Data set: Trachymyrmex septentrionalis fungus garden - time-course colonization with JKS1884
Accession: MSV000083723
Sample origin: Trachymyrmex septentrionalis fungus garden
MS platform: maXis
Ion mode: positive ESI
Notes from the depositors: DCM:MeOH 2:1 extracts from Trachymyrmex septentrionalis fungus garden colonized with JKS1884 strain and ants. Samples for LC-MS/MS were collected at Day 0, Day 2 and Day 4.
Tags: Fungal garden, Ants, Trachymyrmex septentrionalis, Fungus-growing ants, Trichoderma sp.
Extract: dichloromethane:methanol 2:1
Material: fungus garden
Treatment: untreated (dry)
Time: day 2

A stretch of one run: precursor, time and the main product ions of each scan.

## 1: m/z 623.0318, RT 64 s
strong (>30%): 477.9892 540.0063 558.0165 623.0318
medium (5-30%): 289.9425 331.9536 351.9592 393.9694 413.9761 415.9736 455.9868 457.9849 475.9925 478.9891 541.0088
weak (<5%): 269.9365 290.9280 329.9578 333.9496 353.9531 373.9629 559.0187

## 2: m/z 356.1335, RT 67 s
strong (>30%): 132.0845 133.0526
medium (5-30%): 105.0707 115.0472 116.0755 130.0717 131.0686 133.0886 134.0986 150.0900 178.0880 197.1286 267.1324 292.1164 310.1291
weak (<5%): 103.0588 110.0777 117.0871 132.0415 134.0643 141.0793 155.0815 164.0862 176.1178 187.1617 196.1445 199.1871 293.1302

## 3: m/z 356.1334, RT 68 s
strong (>30%): 132.0843 133.0547 178.0898
medium (5-30%): 116.0787 130.0688 133.0865 134.0565 143.0815 150.0950 196.1454 214.1520 264.1227 310.1300
weak (<5%): 105.0765 110.0778 115.0427 120.0832 127.1011 129.0694 141.0746 146.1007 161.0446 174.9975 175.1168 186.0855 197.1296 215.1576 292.1232

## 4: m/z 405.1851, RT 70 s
strong (>30%): 133.0520 144.1063 244.1183 262.1292
medium (5-30%): 125.0652 128.0805 130.0839 130.1055 149.0213 158.1204 173.1307 189.0930 191.0733 197.0688 201.1274 203.1031 207.1064 221.0872 222.0250 241.0867 245.1348 263.1324 265.1020 269.0785 289.9893 297.0979 331.1431 405.1874

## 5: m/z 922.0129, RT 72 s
strong (>30%): 922.0137
weak (<5%): 166.0922 251.9875 254.1137 255.0231 297.1284 299.1112 305.1536 317.0322 317.0969 329.0622 330.1251 382.1283 383.1325 407.0745 413.0358 416.1929 465.0575 478.1201 482.1210 488.1427 493.0798 552.9967 565.9634 571.2373 586.1208 633.1716 647.0502

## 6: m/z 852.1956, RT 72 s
strong (>30%): 229.1550 231.1707 622.0312
medium (5-30%): 116.0732 230.1543 232.1692 623.0277
weak (<5%): 132.1075 152.0578 185.1679 186.1718 203.1776 213.1648 231.0427 233.1475 233.1747 246.1557 253.1481 264.8902 324.1501 412.1057 477.9338 492.1884 525.1550 538.5883 566.1331 624.0237 644.0132

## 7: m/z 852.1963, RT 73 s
strong (>30%): 229.1563 231.1703 622.0341
medium (5-30%): 116.0747 230.1564 232.1758 623.0338
weak (<5%): 132.1033 227.1248 230.1365 280.1193 319.1150 334.0980 347.0812 376.0132 387.0865 388.1430 411.1568 418.0287 422.0521 435.1677 457.1674 481.5261 483.1618 493.1915 530.0355 532.1487 796.2679

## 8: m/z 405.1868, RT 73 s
strong (>30%): 144.1049 262.1284
medium (5-30%): 116.0717 128.0760 130.0932 133.0533 159.0838 159.1188 173.1300 177.0911 185.1255 187.1118 190.0532 193.0987 199.0730 201.1197 203.1470 206.0707 208.0975 215.1445 216.1226 231.1760 243.1000 244.1195 247.0936 271.1293 282.1460 323.1611

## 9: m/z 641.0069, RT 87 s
strong (>30%): 602.0228
medium (5-30%): 159.0337 168.0929 193.1010 214.1228 226.1206 280.0002 284.1004 288.9803 291.1154 295.1128 297.1028 311.1110 321.0904 323.1100 325.0961 338.1772 341.0971 355.1360 362.1145 389.0036 395.1261 396.2196 405.0828 444.0919 455.9865 486.1937 527.1987

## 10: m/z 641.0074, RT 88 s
strong (>30%): 602.0228 622.0138
medium (5-30%): 113.0775 129.0812 149.0629 295.1556 300.1790 324.0921 338.0901 341.1214 344.1065 348.1566 353.2900 355.1391 357.1321 375.0614 379.1310 384.1714 400.1774 421.1967 431.1009 443.1152 473.0524 517.9995 603.0313 604.0319 607.2446 641.0155

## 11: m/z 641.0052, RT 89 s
strong (>30%): 327.0946 602.0201
medium (5-30%): 132.0730 184.9465 212.0731 229.1157 234.0081 269.0981 283.0846 290.1740 305.1345 323.1065 339.0740 340.1803 354.9398 361.0454 369.1530 382.1676 463.0077 497.1544 498.6002 511.2090 518.0031 540.0004 542.0389 582.0263 603.0343 639.2642

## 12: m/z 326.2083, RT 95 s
strong (>30%): 213.1230
medium (5-30%): 98.9866 111.0842 116.0747 117.0729 119.0854 120.0839 129.0769 137.0618 141.0604 143.0104 147.0880 149.1348 161.0648 163.0801 178.0948 184.1085 191.0254 194.1173 229.0704 234.1017 237.1278 243.1412 247.0414 253.1188 269.0252 282.2734 283.0931

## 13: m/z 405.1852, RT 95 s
strong (>30%): 144.1042 246.0985 262.1290
medium (5-30%): 98.1035 101.0307 128.0776 130.0599 133.0507 143.1195 151.0797 157.1365 159.0838 171.1118 173.1294 180.0692 185.1225 187.1493 189.1236 204.1430 241.0892 241.1538 244.1185 246.0609 247.0993 255.0705 263.1370 385.1471 405.1900

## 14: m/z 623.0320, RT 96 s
strong (>30%): 477.9883 540.0059 558.0167 623.0327
medium (5-30%): 289.9439 331.9530 351.9584 353.9559 393.9702 413.9758 415.9714 455.9873 457.9854 475.9928 478.9879 541.0088
weak (<5%): 125.9958 269.9379 287.9463 290.9275 291.9386 329.9579 333.9481 395.9654 559.0164

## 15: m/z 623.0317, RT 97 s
strong (>30%): 477.9886 540.0056 558.0163 623.0320
medium (5-30%): 289.9422 331.9533 351.9591 353.9549 393.9693 413.9765 415.9727 455.9865 457.9831 475.9931 541.0077
weak (<5%): 269.9366 287.9470 290.9277 291.9370 329.9580 333.9492 395.9659 478.9867 559.0196

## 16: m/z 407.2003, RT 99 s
strong (>30%): 144.1054 246.0983 262.1288
medium (5-30%): 116.0345 118.0465 121.0934 128.0776 131.0915 133.0543 145.1103 178.0229 180.0649 185.1652 188.1098 200.0457 213.1293 216.1181 230.0963 230.1398 235.1468 241.1601 244.1169 247.0992 263.1279 264.1260 271.0388 375.1531 391.1663

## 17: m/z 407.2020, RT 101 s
strong (>30%): 133.0506 144.1060 246.0985 262.1277
medium (5-30%): 98.1027 100.0835 103.0382 115.0458 119.0897 128.0723 130.0860 133.0999 137.0710 158.1142 185.1305 191.1000 213.1255 216.1267 217.0130 230.1061 244.0822 244.1164 248.1181 250.0879 261.7321 263.1321 279.1278 309.1150

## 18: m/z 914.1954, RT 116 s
strong (>30%): 136.0795 293.1717 295.1653
medium (5-30%): 249.1639 278.1407 291.1153 294.1757 296.1576 622.0347 644.0088
weak (<5%): 130.0908 137.0804 145.9999 293.1016 332.1510 379.1917 420.0319 447.1591 487.1578 532.2283 542.0038 564.2248 594.6165 623.0234 625.8793 704.1609 728.1934 783.1361

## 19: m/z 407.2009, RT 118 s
strong (>30%): 144.1038 248.1144 262.1309
medium (5-30%): 110.0623 115.0411 122.0951 127.0886 130.0844 133.0522 133.1031 134.0494 142.0557 145.1052 146.0728 157.1337 161.1357 170.0619 171.0784 188.0777 195.1018 213.1163 214.0469 226.0888 238.1046 249.1154 260.1317 263.1382 391.1663

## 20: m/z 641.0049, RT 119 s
strong (>30%): 601.9286 602.0181
medium (5-30%): 136.0777 151.0749 200.0713 256.0827 259.0896 295.1669 296.1502 310.1357 321.1906 323.1211 325.1679 327.1406 330.1296 330.9956 339.0961 339.1285 399.7425 445.0060 468.1902 479.1501 521.9980 540.0041 541.1871 603.0226

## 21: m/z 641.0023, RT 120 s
strong (>30%): 602.0215
medium (5-30%): 155.0788 185.1373 187.1065 213.1217 243.0083 253.9444 308.1454 309.1374 325.1099 349.1788 352.1943 353.1339 354.1569 357.1317 385.0995 391.1262 405.1866 478.2507 540.0130 574.2568 582.0150 601.9645 603.0255 604.0486 606.2271 639.2490 640.9974

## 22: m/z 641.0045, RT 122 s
strong (>30%): 602.0209 603.0382
medium (5-30%): 130.0895 148.0700 150.0550 181.1402 211.1737 285.1402 291.1327 310.1685 311.1281 327.1675 337.0762 339.1379 347.1738 348.1186 355.2128 367.1470 397.1892 398.1736 408.0735 421.1365 425.1808 499.1999 540.0090 601.9598 622.2462 641.0087

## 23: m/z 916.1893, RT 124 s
strong (>30%): 136.0786 293.1721 295.1656
medium (5-30%): 137.0835 236.1293 249.1637 294.1768 296.1725 297.1693 622.0332 644.0178
weak (<5%): 177.0919 229.1268 250.1420 250.1702 278.1364 279.1414 294.1331 296.2180 310.1664 317.1487 326.1420 613.5334 623.0424 629.5961 645.0093 662.1229 681.5548

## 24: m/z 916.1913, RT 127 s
strong (>30%): 136.0781 293.1723 295.1644
medium (5-30%): 132.1075 137.0813 249.1615 278.1338 293.1325 294.1721 295.1180 296.1712 622.0323 644.0097
weak (<5%): 121.0659 157.1359 166.0849 183.1247 250.1110 291.1589 297.1333 309.1250 310.1819 438.4326 575.6727 623.0273 631.1325 644.9991 701.1528

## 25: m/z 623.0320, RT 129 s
strong (>30%): 477.9894 540.0056 558.0162 623.0328
medium (5-30%): 289.9444 331.9524 351.9580 393.9706 413.9768 415.9717 455.9872 457.9843 475.9928 541.0104
weak (<5%): 269.9376 287.9462 291.9394 329.9588 333.9492 352.9463 353.9567 373.9630 395.9657 478.9881 559.0231

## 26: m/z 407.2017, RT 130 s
strong (>30%): 133.0522 248.1121 262.1262
medium (5-30%): 97.0374 98.0259 120.0828 130.0903 132.1075 147.0775 155.0704 161.0403 168.0679 173.0714 175.1012 185.0674 185.1014 185.1253 202.1046 215.0604 216.1274 229.1548 230.1648 231.1381 244.1164 249.1212 263.1295 288.1221 405.1824

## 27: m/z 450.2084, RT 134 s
strong (>30%): 133.0526 144.1032 209.1302 256.0785
medium (5-30%): 96.0505 98.1021 120.0860 169.0640 181.0993 181.1356 190.0724 198.1137 199.1178 208.0739 208.1463 210.1175 210.1418 213.1210 217.1144 227.1367 231.1009 237.1229 255.1327 257.0834 300.1545 301.1669 414.1870 432.2057

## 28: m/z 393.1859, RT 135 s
strong (>30%): 133.0534 216.0877 234.1000
medium (5-30%): 102.0622 115.0451 120.0841 130.0662 137.0835 144.1053 149.0255 158.0645 161.0465 161.1016 164.0370 166.0928 169.1295 188.0912 189.0930 198.1188 207.1170 215.1437 217.0861 227.1115 237.0975 244.0719 250.1142 291.1116 373.1863

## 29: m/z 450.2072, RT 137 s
strong (>30%): 133.0516 144.1050 209.1299 255.1345 256.0818 300.1543 415.1693
medium (5-30%): 98.0654 98.1022 115.0435 120.0850 124.0447 130.0547 142.0534 145.1067 161.0456 169.0672 181.1362 190.0733 198.1147 210.1341 214.0689 237.1239 257.0848 274.0911 282.1425 432.1998 433.2058

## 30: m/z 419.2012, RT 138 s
strong (>30%): 133.0515 258.1350 276.1443
medium (5-30%): 128.0711 129.1099 134.0534 137.0742 144.1037 151.1096 159.0778 173.0923 173.1373 179.0671 183.0541 183.1144 190.0754 201.1290 202.0833 208.0579 215.1068 216.1287 225.1667 229.0875 230.1418 240.1194 258.0896 277.1444 361.9709

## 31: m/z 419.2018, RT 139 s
strong (>30%): 133.0539 258.1343 276.1439
medium (5-30%): 97.0730 128.0773 134.0518 142.0924 144.1022 157.1400 158.1205 159.0865 171.0793 173.1223 183.1060 185.0685 185.0957 215.1369 217.0973 221.1313 230.1352 231.0661 233.0937 240.1246 259.1364 277.1509 299.0939 304.1715 419.2048

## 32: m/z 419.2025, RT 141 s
strong (>30%): 133.0527 276.1446
medium (5-30%): 116.0760 128.0734 144.1053 158.1236 175.0824 230.1393 241.1530 258.1334 277.1469 419.2014
weak (<5%): 98.1032 130.0601 135.0595 136.0805 145.1064 159.0800 172.1164 173.1335 196.0677 199.1480 205.1237 208.1113 209.1256 216.1208 257.0837 329.1801

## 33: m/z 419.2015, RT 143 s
strong (>30%): 133.0533 258.1353 276.1454
medium (5-30%): 98.1023 116.0747 134.0572 144.1066 202.0865 218.0770 240.1301 258.0882 277.1490 401.1422
weak (<5%): 98.0599 128.0745 129.0743 145.0689 145.1060 155.0847 173.1273 186.0754 189.0896 203.1418 230.1430 241.1539 276.0877 278.1525 399.1300

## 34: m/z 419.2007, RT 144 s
strong (>30%): 133.0537 276.1431
medium (5-30%): 98.1011 128.0760 144.1041 158.1058 230.1376 258.1343 259.1461 277.1505
weak (<5%): 120.0868 147.1198 151.0433 155.0792 158.1237 162.0841 172.1099 173.0900 173.1302 185.0981 190.0723 209.1291 218.0806 219.1319 231.0992 240.1237 241.0776 262.1326

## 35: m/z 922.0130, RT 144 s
strong (>30%): 922.0155
medium (5-30%): 287.1397 301.0726 302.0758
weak (<5%): 146.0696 157.1358 181.0816 213.1188 255.1586 265.1076 284.1593 293.2254 298.1416 303.0691 305.1494 400.3567 401.2054 412.1803 420.2006 453.1983 464.2338 540.2510 550.0608 582.2018 621.2513 677.9782 789.9407 875.1768

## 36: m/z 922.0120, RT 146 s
strong (>30%): 922.0115
medium (5-30%): 287.1401 301.0718
weak (<5%): 177.0277 204.0850 209.0558 213.1306 218.1085 219.1164 263.1268 285.1407 297.1775 305.1324 305.2536 318.1644 404.1604 429.2165 450.1695 460.2009 464.2509 510.1129 512.0134 545.2604 677.2690 677.9977 731.2181 742.1722 789.9734

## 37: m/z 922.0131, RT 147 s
strong (>30%): 922.0067
medium (5-30%): 301.0725 305.1353 789.9821
weak (<5%): 111.0504 116.0639 201.0892 249.0946 261.1672 287.1457 288.1396 299.1201 302.0696 303.1202 316.1172 325.1259 333.0812 333.1093 410.1444 488.1013 489.1029 492.1059 513.1570 617.0834 625.6215 644.0150 677.9732 729.3029

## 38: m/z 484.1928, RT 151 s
strong (>30%): 132.0861 133.0542 178.0875 243.1138 276.1417
medium (5-30%): 98.0645 116.0776 120.0870 124.0444 133.0855 142.0537 179.0926 190.0685 199.0660 208.0850 215.1209 232.0968 244.1155 245.1885 256.0837 257.0861 258.1377 271.1078 289.1175 307.1571 334.1380 449.1608 466.1815

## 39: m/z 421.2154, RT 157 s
strong (>30%): 133.0533 276.1431
medium (5-30%): 141.1039 144.1063 243.1747 258.1321 262.1316 277.1476
weak (<5%): 98.1004 103.0447 116.0765 119.0914 120.0848 130.0910 134.0568 136.0794 149.0751 155.1254 180.0673 187.1125 195.1137 220.1023 231.1055 255.1303 259.1339 275.1312 279.1352 419.1648

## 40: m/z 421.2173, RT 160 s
strong (>30%): 133.0529 144.1049 262.1292 276.1441
medium (5-30%): 98.1006 187.1083 243.1717 258.1334 277.1473 421.2180
weak (<5%): 115.0428 120.0851 130.0890 134.0567 136.0777 145.1081 161.0454 209.1299 216.1250 224.0542 230.1389 240.1257 244.1178 257.1851 259.1365 263.1357 278.1451 419.1763

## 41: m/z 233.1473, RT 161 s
strong (>30%): 110.0773 143.0885 159.1211 164.1196 166.0660 178.1378 191.1439 220.1076 223.1576
medium (5-30%): 105.0747 107.0938 109.0696 119.0926 121.1082 122.0772 123.0843 131.0902 145.1049 147.1230 148.0872 157.1057 173.1356 175.1469 177.0959 187.1510 206.1323 217.1586 229.1597

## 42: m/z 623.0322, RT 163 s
strong (>30%): 477.9879 540.0056 558.0163 623.0317
medium (5-30%): 287.9467 289.9435 331.9528 351.9589 393.9706 413.9753 415.9715 455.9860 457.9824 475.9926 541.0083
weak (<5%): 125.9953 269.9380 290.9284 291.9401 329.9584 333.9478 353.9534 371.9682 373.9643 391.9709 395.9652 478.9831 559.0213

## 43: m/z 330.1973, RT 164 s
strong (>30%): 116.0747 166.0641 171.1519 173.1309 213.1256 231.1758 237.1347 261.1341 279.1445
medium (5-30%): 110.0773 132.1043 138.0671 163.1137 164.1192 169.1384 172.1508 174.0778 183.1512 185.1678 199.1439 201.1250 209.1405 211.1420 220.1050 233.1417 238.1372 251.1477 287.1858

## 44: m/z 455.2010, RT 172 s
strong (>30%): 133.0534 262.1289
medium (5-30%): 116.0760 134.0568 144.1053 178.0885 216.1247 228.1347 244.1181 263.1349 455.2051
weak (<5%): 120.0845 130.0884 132.0864 136.0762 145.0659 153.0679 184.0750 197.1290 201.1226 211.1073 213.1245 214.1531 215.1378 226.1102 243.1349 245.1203 277.1539

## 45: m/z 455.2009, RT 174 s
strong (>30%): 133.0537 144.1046 244.1177 262.1296
medium (5-30%): 116.0740 120.0852 130.0533 130.0905 132.0848 134.0564 136.0761 145.0630 150.0985 153.0676 178.0862 179.0275 184.0772 211.1134 213.1249 215.1416 228.1336 229.1179 229.1548 239.0882 242.1542 243.1333 263.1316 309.0766

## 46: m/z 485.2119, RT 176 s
strong (>30%): 133.0532 136.0779 148.0786 194.0829 326.1228
medium (5-30%): 116.0760 121.0674 134.0571 149.0817 199.1879 201.1288 254.1453 280.1175 307.1601 308.1120 309.1227 327.1248 483.2601
weak (<5%): 115.0426 130.0695 184.0809 213.0898 213.1225 215.1398 232.1214 245.1351 290.0960 291.1563

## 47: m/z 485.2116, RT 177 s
strong (>30%): 133.0531 148.0787 326.1237
medium (5-30%): 116.0715 121.0693 135.0717 136.0804 137.0815 146.0657 161.0988 164.0895 173.1309 191.0529 194.0829 195.0782 195.1201 201.1283 209.1384 213.1241 226.0773 261.1133 280.1137 307.1643 308.1090 309.1151 327.1293 483.2155 483.2528

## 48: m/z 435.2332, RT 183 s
strong (>30%): 133.0531 276.1445
medium (5-30%): 98.1021 132.0685 134.0561 144.1052 245.1496 258.1334 277.1453
weak (<5%): 102.0614 103.0456 115.0419 120.0855 135.0625 145.1063 151.0480 161.0488 201.1243 216.1213 230.1384 233.1224 234.1144 240.1250 257.1845 259.1380 265.1063 278.1500 435.2280

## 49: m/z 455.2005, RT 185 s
strong (>30%): 132.0846 178.0885 200.1414 296.1124
medium (5-30%): 120.0850 155.1203 179.0910 228.1379 278.1028 291.1709 297.1168 298.1255 344.1314
weak (<5%): 98.1031 116.0764 119.0358 130.0688 133.0527 133.0889 141.1066 144.1038 183.1139 201.1240 229.1548 230.0643 250.1105 279.1032 455.1960

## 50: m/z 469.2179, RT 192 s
strong (>30%): 133.0533 276.1435
medium (5-30%): 116.0746 134.0564 144.1057 189.1035 196.1481 197.1277 214.1552 230.1378 242.1470 258.1339 277.1477
weak (<5%): 98.1021 129.0685 161.0463 178.0878 190.0719 215.1500 224.1420 225.1242 229.1557 235.1085 240.1238 241.1613 243.1361 291.1660 467.2291

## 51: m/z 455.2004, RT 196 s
strong (>30%): 132.0844 178.0881 296.1123
medium (5-30%): 105.0720 120.0840 130.0687 179.0910 250.1077 278.1017 297.1158
weak (<5%): 116.0741 119.0374 121.0867 133.0873 137.0990 151.0396 151.0780 171.1149 183.1173 201.1252 227.1413 229.1516 279.1016 285.1437 291.1685 298.1128 453.1735 453.2415
